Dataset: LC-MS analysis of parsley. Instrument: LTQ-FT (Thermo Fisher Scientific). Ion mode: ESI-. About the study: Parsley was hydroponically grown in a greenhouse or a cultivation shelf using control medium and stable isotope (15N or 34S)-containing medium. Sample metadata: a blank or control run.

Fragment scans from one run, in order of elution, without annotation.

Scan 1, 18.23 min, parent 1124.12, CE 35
* 1096.99 -- 999
* 1101.06 -- 438

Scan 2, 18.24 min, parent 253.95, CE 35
* 182.24 -- 46
* 207.06 -- 184
* 207.98 -- 999
* 208.89 -- 29
* 210.31 -- 22
* 217.93 -- 577
* 227.21 -- 67
* 233.28 -- 24
* 235.86 -- 405

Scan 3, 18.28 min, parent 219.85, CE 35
* 88.91 -- 59
* 145.93 -- 46
* 173.95 -- 77
* 174.96 -- 43
* 175.93 -- 24
* 182.02 -- 28
* 184.02 -- 89
* 201.92 -- 999
* 204.79 -- 359
* 219.98 -- 83

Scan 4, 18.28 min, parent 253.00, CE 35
* 207.10 -- 999
* 209.06 -- 24

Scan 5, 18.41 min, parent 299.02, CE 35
* 227.09 -- 23
* 253.10 -- 999
* 255.02 -- 25

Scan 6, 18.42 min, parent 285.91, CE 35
* 197.88 -- 24
* 223.12 -- 43
* 225.17 -- 35
* 239.99 -- 999
* 241.93 -- 68
* 257.71 -- 21
* 268.09 -- 47

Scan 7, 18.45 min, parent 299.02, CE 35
* 227.08 -- 28
* 253.02 -- 999
* 254.89 -- 37
* 281.08 -- 21

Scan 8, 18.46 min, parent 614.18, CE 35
* 525.97 -- 622
* 556.98 -- 223
* 585.72 -- 983
* 591.04 -- 663
* 592.02 -- 601
* 596.55 -- 999
* 606.00 -- 678
* 606.92 -- 893

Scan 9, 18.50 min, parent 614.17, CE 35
* 510.90 -- 167
* 540.97 -- 999
* 552.75 -- 127
* 567.85 -- 335
* 598.55 -- 549

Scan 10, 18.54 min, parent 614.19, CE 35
* 481.77 -- 236
* 485.07 -- 999
* 524.69 -- 844
* 545.81 -- 280
* 568.66 -- 272
* 576.08 -- 74
* 596.12 -- 133
* 605.92 -- 534
* 614.59 -- 267

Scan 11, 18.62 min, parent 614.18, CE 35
* 468.04 -- 280
* 525.58 -- 140
* 546.99 -- 285
* 551.79 -- 362
* 562.55 -- 487
* 591.96 -- 999
* 595.97 -- 278

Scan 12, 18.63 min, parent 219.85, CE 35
* 146.13 -- 28
* 173.96 -- 128
* 175.17 -- 113
* 176.12 -- 326
* 182.98 -- 50
* 183.91 -- 43
* 201.82 -- 999
* 204.82 -- 810
* 219.80 -- 268

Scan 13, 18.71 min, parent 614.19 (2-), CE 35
* 466.98 -- 225
* 468.33 -- 499
* 481.71 -- 198
* 526.84 -- 906
* 567.72 -- 999
* 597.97 -- 393

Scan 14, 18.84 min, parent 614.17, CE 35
* 485.73 -- 162
* 540.95 -- 104
* 548.96 -- 935
* 567.82 -- 647
* 569.70 -- 103
* 595.87 -- 999
* 596.98 -- 88
* 600.35 -- 853
* 605.37 -- 325
* 606.22 -- 861

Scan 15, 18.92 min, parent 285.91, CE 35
* 211.86 -- 54
* 240.00 -- 999
* 241.98 -- 53
* 267.79 -- 121

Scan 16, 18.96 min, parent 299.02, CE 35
* 236.05 -- 20
* 253.10 -- 999
* 254.88 -- 41
* 271.36 -- 22
* 281.17 -- 54

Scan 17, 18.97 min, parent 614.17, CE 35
* 510.88 -- 154
* 568.66 -- 247
* 569.79 -- 159
* 578.10 -- 82
* 584.85 -- 265
* 591.22 -- 98
* 595.82 -- 999
* 596.68 -- 101
* 605.44 -- 912

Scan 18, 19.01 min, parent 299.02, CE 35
* 253.05 -- 999
* 254.96 -- 37

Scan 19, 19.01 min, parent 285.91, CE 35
* 223.15 -- 21
* 239.89 -- 999
* 241.93 -- 53
* 247.82 -- 41
* 267.80 -- 24
* 269.13 -- 29
* 285.84 -- 21

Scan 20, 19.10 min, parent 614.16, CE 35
* 539.10 -- 151
* 542.03 -- 797
* 549.96 -- 203
* 551.26 -- 244
* 566.95 -- 451
* 567.76 -- 144
* 595.72 -- 999
* 596.71 -- 742

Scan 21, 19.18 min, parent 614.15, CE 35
* 523.54 -- 754
* 554.88 -- 522
* 586.12 -- 324
* 590.29 -- 999
* 597.01 -- 447
* 598.83 -- 308

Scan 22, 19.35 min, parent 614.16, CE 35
* 542.97 -- 89
* 567.80 -- 647
* 568.88 -- 302
* 595.80 -- 999
* 596.71 -- 729

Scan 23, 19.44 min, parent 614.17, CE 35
* 524.69 -- 126
* 551.78 -- 193
* 567.97 -- 251
* 569.97 -- 313
* 588.56 -- 174
* 595.16 -- 999

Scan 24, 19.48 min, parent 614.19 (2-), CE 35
* 531.56 -- 437
* 540.47 -- 504
* 568.98 -- 672
* 569.70 -- 76
* 578.24 -- 627
* 585.63 -- 445
* 590.80 -- 260
* 591.41 -- 171
* 592.04 -- 999
* 595.91 -- 688
* 605.62 -- 521

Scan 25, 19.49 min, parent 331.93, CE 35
* 236.04 -- 28
* 239.98 -- 36
* 285.99 -- 999
* 287.86 -- 103
* 295.97 -- 101
* 303.81 -- 34
* 311.95 -- 35
* 314.09 -- 54

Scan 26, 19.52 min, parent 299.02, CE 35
* 227.03 -- 27
* 253.10 -- 999
* 255.08 -- 32
* 280.86 -- 45

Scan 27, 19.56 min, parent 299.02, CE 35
* 226.94 -- 41
* 253.08 -- 999

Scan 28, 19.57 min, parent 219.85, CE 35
* 145.69 -- 60
* 174.03 -- 215
* 176.03 -- 182
* 181.78 -- 43
* 183.96 -- 149
* 184.80 -- 152
* 189.16 -- 45
* 197.63 -- 39
* 201.82 -- 999
* 204.89 -- 497
* 219.99 -- 70

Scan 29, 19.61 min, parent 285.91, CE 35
* 223.49 -- 25
* 239.96 -- 999
* 267.99 -- 50

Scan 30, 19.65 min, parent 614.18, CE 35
* 437.37 -- 221
* 467.82 -- 469
* 541.88 -- 332
* 552.05 -- 348
* 568.05 -- 166
* 570.22 -- 291
* 605.32 -- 638
* 607.03 -- 999
